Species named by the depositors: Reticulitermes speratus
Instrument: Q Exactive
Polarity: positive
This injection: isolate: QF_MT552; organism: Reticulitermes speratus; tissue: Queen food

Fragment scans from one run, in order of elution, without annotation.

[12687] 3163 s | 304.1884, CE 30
ms2 = {69.071: 24, 70.074: 1, 71.050: 2, 111.117: 100, 112.121: 8, 199.170: 7, 200.173: 1}

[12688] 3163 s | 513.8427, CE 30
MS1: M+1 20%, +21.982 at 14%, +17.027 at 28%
ms2 = {58.118: 39, 58.836: 40, 71.154: 51, 87.514: 50, 91.593: 100, 103.706: 43, 172.365: 51, 188.423: 52, 336.801: 55, 340.800: 57, 496.686: 56}

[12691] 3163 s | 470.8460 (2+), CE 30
ms2 = {69.725: 32, 89.060: 27, 91.592: 100, 91.597: 31, 232.143: 31, 406.774: 27}

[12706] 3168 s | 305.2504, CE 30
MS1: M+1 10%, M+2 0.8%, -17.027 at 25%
ms2 = {55.055: 1, 69.071: 28, 70.074: 4, 71.050: 2, 83.086: 1, 111.117: 100, 112.121: 22, 199.170: 7, 200.173: 3}

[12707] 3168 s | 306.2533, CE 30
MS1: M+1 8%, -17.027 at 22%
ms2 = {55.055: 2, 69.071: 38, 70.074: 17, 71.050: 3, 83.086: 1, 89.061: 1, 111.117: 100, 112.121: 84, 113.124: 9, 199.170: 3, 200.173: 8, 201.175: 2}

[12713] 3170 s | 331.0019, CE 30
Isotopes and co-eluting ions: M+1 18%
ms2 = {98.985: 100, 100.989: 4, 152.150: 3, 174.993: 4, 176.990: 9, 199.180: 3, 223.062: 8, 225.044: 5, 260.856: 3}

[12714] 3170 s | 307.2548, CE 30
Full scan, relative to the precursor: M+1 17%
ms2 = {55.055: 2, 57.071: 2, 69.071: 39, 70.074: 18, 71.050: 3, 71.077: 3, 71.087: 1, 73.066: 2, 85.029: 1, 89.061: 3, 97.065: 1, 111.117: 100, 112.121: 81, 113.124: 28, 199.169: 4, 200.173: 4, 201.176: 5, 226.151: 1, 259.867: 1, 285.026: 2}

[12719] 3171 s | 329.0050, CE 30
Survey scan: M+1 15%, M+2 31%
ms2 = {98.985: 100, 116.995: 2, 128.849: 1, 159.043: 5, 174.993: 10, 176.990: 4, 184.970: 3}

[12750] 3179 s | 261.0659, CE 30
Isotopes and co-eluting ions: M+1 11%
ms2 = {90.948: 2, 101.060: 2, 102.948: 2, 108.959: 2, 113.060: 2, 113.964: 4, 116.053: 2, 118.943: 5, 131.975: 3, 135.946: 13, 136.954: 5, 141.959: 20, 153.956: 12, 157.123: 4, 158.975: 13, 159.947: 12, 159.969: 23, 160.990: 4, 162.969: 2, 163.977: 2, 170.974: 2, 172.990: 2, 173.998: 3, 175.963: 2, 177.957: 100, 177.991: 2, 178.960: 2, 179.001: 8, 185.986: 5, 189.994: 7, 192.009: 2, 196.003: 2, 202.016: 5, 208.004: 2, 217.988: 22, 220.004: 16}

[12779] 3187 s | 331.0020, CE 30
ms2 = {64.913: 3, 98.985: 100, 150.992: 3, 159.042: 5, 174.992: 6, 176.990: 8, 209.209: 4, 223.064: 9, 316.079: 3}

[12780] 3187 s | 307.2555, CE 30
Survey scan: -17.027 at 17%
ms2 = {55.055: 2, 57.071: 1, 66.071: 1, 69.071: 39, 70.074: 19, 71.050: 2, 71.077: 2, 71.086: 1, 73.066: 3, 77.877: 1, 83.087: 1, 89.061: 2, 101.060: 2, 111.117: 100, 112.121: 73, 113.124: 29, 114.128: 2, 199.170: 3, 200.174: 5, 201.176: 5, 202.179: 1, 285.029: 1}

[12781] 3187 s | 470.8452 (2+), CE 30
ms2 = {67.935: 35, 79.769: 37, 91.590: 90, 91.596: 100, 112.137: 33, 119.454: 43, 151.986: 36, 338.803: 81, 342.232: 42, 427.380: 42, 868.611: 48}

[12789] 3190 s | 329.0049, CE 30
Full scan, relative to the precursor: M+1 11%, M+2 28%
ms2 = {98.985: 100, 116.995: 3, 123.129: 1, 159.042: 4, 174.993: 11, 176.990: 4, 184.969: 2}

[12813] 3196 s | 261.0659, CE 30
ms2 = {72.938: 2, 90.948: 3, 101.061: 2, 113.964: 4, 116.053: 2, 118.943: 4, 129.055: 1, 131.975: 2, 135.946: 9, 136.953: 3, 141.959: 17, 153.956: 10, 157.123: 4, 158.975: 15, 159.947: 10, 159.969: 21, 160.990: 3, 162.969: 2, 163.977: 2, 172.991: 2, 173.999: 2, 175.963: 2, 177.957: 100, 177.991: 1, 179.000: 8, 185.985: 5, 189.994: 5, 192.009: 2, 196.004: 2, 201.022: 2, 202.017: 6, 205.016: 2, 208.003: 2, 217.988: 20, 220.004: 16, 221.048: 2}

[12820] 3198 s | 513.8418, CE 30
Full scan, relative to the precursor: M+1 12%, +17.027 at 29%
ms2 = {50.905: 44, 104.029: 54, 125.827: 62, 164.021: 59, 251.956: 73, 257.089: 60, 426.797: 100}

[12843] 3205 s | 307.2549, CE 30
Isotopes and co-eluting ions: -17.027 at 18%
ms2 = {52.046: 1, 55.055: 3, 57.071: 2, 69.071: 39, 70.074: 16, 71.050: 2, 71.077: 3, 71.086: 1, 72.053: 2, 73.065: 1, 76.930: 1, 83.087: 2, 84.090: 1, 89.060: 1, 101.060: 2, 109.065: 1, 111.117: 100, 112.121: 75, 113.124: 29, 114.128: 1, 171.139: 1, 174.189: 1, 199.170: 2, 200.173: 6, 201.175: 7, 202.180: 2, 285.029: 2}

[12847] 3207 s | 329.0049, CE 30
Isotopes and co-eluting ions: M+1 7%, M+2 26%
ms2 = {67.047: 1, 87.059: 1, 98.985: 100, 116.995: 3, 137.959: 1, 159.043: 4, 174.993: 10, 176.990: 4, 184.970: 2}

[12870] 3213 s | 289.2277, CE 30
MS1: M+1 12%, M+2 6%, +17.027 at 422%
ms2 = {53.003: 1, 55.055: 4, 57.071: 3, 69.071: 63, 70.074: 27, 71.050: 4, 71.077: 2, 71.086: 1, 83.086: 3, 84.090: 2, 89.060: 2, 97.102: 1, 111.117: 100, 112.121: 83, 113.124: 9, 147.066: 1, 169.088: 1, 197.209: 1, 199.169: 2, 200.172: 3, 201.177: 1, 273.100: 1}

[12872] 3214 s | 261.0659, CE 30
ms2 = {72.938: 2, 90.948: 3, 101.060: 2, 102.949: 2, 108.959: 2, 113.060: 2, 113.964: 4, 116.053: 2, 118.943: 3, 131.975: 2, 135.946: 10, 136.954: 5, 141.959: 17, 153.956: 12, 157.123: 3, 158.975: 13, 159.946: 11, 159.969: 19, 160.990: 4, 162.970: 2, 170.975: 2, 172.991: 2, 173.998: 3, 177.957: 100, 177.990: 2, 179.000: 7, 185.985: 5, 189.993: 6, 196.004: 2, 201.022: 2, 202.016: 5, 208.004: 2, 217.988: 21, 218.009: 2, 220.004: 16, 221.047: 2}

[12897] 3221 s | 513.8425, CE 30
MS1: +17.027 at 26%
ms2 = {51.988: 69, 55.014: 82, 59.889: 71, 89.915: 79, 110.989: 73, 159.885: 84, 235.141: 84, 263.307: 100}

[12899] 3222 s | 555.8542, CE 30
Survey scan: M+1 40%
ms2 = {59.214: 17, 60.861: 18, 61.227: 20, 63.093: 18, 63.767: 19, 76.242: 20, 91.595: 100, 249.222: 22, 422.803: 52}

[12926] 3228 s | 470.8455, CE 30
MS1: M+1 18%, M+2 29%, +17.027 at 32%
ms2 = {152.909: 87, 203.805: 100, 263.326: 88, 269.991: 96}

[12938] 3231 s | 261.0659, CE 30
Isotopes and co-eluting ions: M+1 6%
ms2 = {90.948: 3, 102.948: 2, 113.060: 2, 113.964: 3, 116.054: 2, 118.943: 4, 128.951: 1, 131.974: 2, 135.946: 9, 136.954: 5, 140.963: 1, 141.959: 16, 146.961: 1, 153.956: 11, 157.123: 3, 158.975: 15, 159.947: 10, 159.969: 21, 160.990: 4, 162.969: 2, 170.975: 2, 172.990: 2, 173.998: 3, 177.957: 100, 177.991: 3, 179.001: 7, 185.985: 5, 189.993: 7, 192.009: 2, 196.003: 2, 201.020: 1, 202.016: 4, 205.016: 2, 208.004: 2, 217.988: 21, 220.003: 13}

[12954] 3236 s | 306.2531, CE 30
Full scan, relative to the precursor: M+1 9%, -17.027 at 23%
ms2 = {55.055: 2, 69.071: 34, 70.074: 15, 71.050: 3, 71.077: 1, 83.086: 1, 89.060: 1, 111.117: 100, 112.121: 83, 113.124: 8, 199.170: 4, 200.173: 9, 201.175: 2}

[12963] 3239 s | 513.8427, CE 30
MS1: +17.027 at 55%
ms2 = {56.036: 77, 57.009: 71, 116.013: 98, 142.024: 98, 182.033: 100, 396.337: 96}

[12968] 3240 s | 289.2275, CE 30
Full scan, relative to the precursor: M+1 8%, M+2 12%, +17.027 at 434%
ms2 = {55.055: 4, 56.058: 2, 57.071: 3, 69.071: 69, 70.074: 32, 71.050: 3, 71.077: 1, 83.086: 3, 84.090: 1, 89.061: 2, 97.102: 1, 111.117: 100, 112.121: 87, 113.124: 11, 114.859: 1, 147.066: 1, 171.139: 2, 177.073: 1, 199.170: 1, 200.173: 2}

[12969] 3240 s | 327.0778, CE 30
ms2 = {98.985: 100, 116.995: 2, 159.042: 4, 174.992: 16, 290.824: 1, 306.180: 1, 327.080: 9}

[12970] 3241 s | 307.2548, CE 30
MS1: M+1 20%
ms2 = {55.055: 2, 57.071: 2, 69.071: 34, 70.074: 14, 71.050: 2, 71.077: 3, 73.065: 2, 89.061: 1, 101.061: 1, 111.117: 100, 112.121: 71, 113.124: 29, 171.138: 2, 199.170: 3, 200.173: 4, 201.176: 6, 218.952: 1, 285.029: 3}

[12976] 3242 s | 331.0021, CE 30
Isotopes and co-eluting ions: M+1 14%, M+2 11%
ms2 = {78.048: 3, 82.926: 3, 93.968: 3, 98.985: 100, 100.989: 4, 116.995: 5, 149.023: 3, 154.062: 3, 159.042: 8, 174.992: 5, 176.989: 9, 223.065: 8, 225.043: 4}

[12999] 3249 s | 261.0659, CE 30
ms2 = {90.948: 2, 101.060: 2, 113.060: 2, 113.965: 3, 116.053: 2, 118.943: 3, 130.980: 2, 131.974: 2, 135.946: 9, 136.953: 4, 141.959: 17, 144.959: 2, 147.065: 2, 153.956: 10, 157.123: 4, 158.975: 13, 159.947: 9, 159.969: 20, 160.990: 3, 170.975: 2, 172.991: 2, 173.999: 3, 175.962: 2, 177.957: 100, 177.991: 2, 179.000: 7, 185.986: 4, 189.992: 6, 196.004: 2, 201.023: 2, 202.017: 5, 208.005: 3, 217.988: 22, 218.009: 2, 220.004: 16, 221.047: 2}

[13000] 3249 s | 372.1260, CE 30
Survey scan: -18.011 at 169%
ms2 = {56.057: 9, 73.048: 10, 91.058: 23, 101.060: 10, 107.071: 21, 129.056: 18, 147.065: 18, 208.957: 12, 216.241: 11, 226.967: 100, 269.016: 12, 345.933: 12, 369.147: 11}

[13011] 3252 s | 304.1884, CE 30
ms2 = {55.055: 1, 69.071: 26, 70.074: 1, 71.050: 2, 111.117: 100, 112.121: 9, 199.170: 7, 200.173: 1}

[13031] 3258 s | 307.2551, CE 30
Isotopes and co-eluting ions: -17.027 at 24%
ms2 = {55.055: 2, 57.034: 1, 57.071: 2, 63.056: 1, 69.071: 38, 70.074: 20, 71.050: 3, 71.077: 3, 72.053: 2, 73.066: 1, 83.086: 2, 84.952: 1, 89.061: 1, 101.060: 2, 109.102: 1, 111.117: 100, 112.121: 69, 113.124: 27, 131.886: 1, 171.138: 2, 175.905: 1, 199.170: 3, 200.173: 3, 201.175: 6, 285.029: 2}

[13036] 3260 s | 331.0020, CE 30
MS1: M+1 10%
ms2 = {98.985: 100, 104.049: 3, 104.097: 3, 116.995: 4, 159.042: 7, 170.829: 3, 174.992: 6, 176.989: 9, 198.077: 3, 223.065: 7, 225.044: 4, 289.075: 3}

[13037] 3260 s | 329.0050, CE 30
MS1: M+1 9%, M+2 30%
ms2 = {79.956: 1, 98.985: 100, 116.995: 3, 159.042: 4, 160.918: 2, 174.993: 10, 175.997: 1, 176.989: 5, 184.970: 2, 252.994: 1, 282.332: 1}

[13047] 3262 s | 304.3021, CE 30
ms2 = {55.055: 1, 69.071: 26, 70.074: 1, 71.050: 2, 111.117: 100, 112.121: 9, 199.170: 7, 200.173: 1}

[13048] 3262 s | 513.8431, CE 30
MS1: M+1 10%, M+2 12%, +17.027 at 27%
ms2 = {50.302: 30, 91.292: 50, 91.590: 100, 91.596: 75, 92.291: 33, 97.150: 33, 111.582: 34, 138.219: 37, 284.786: 41}

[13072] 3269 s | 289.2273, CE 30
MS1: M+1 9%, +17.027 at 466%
ms2 = {53.003: 1, 55.055: 6, 56.058: 2, 57.071: 2, 69.071: 72, 70.074: 30, 71.050: 4, 71.077: 2, 71.087: 2, 72.053: 1, 83.086: 4, 89.060: 3, 97.102: 2, 111.044: 2, 111.117: 100, 112.121: 95, 113.124: 10, 169.086: 1, 171.138: 2, 200.173: 4, 223.848: 1}

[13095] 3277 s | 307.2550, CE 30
ms2 = {53.003: 1, 55.055: 3, 57.071: 3, 69.071: 37, 70.074: 18, 71.050: 3, 71.077: 4, 72.053: 2, 73.065: 3, 75.903: 1, 82.105: 1, 83.086: 2, 85.102: 1, 89.061: 2, 101.060: 2, 111.117: 100, 112.121: 78, 113.124: 28, 114.129: 1, 171.138: 2, 192.246: 1, 199.170: 3, 200.173: 4, 201.175: 6, 202.178: 1, 285.029: 2}

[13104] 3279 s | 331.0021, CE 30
ms2 = {54.998: 2, 97.065: 3, 98.985: 100, 138.051: 3, 149.023: 3, 159.043: 4, 174.992: 4, 176.989: 8, 223.064: 5, 227.127: 4, 237.918: 3}
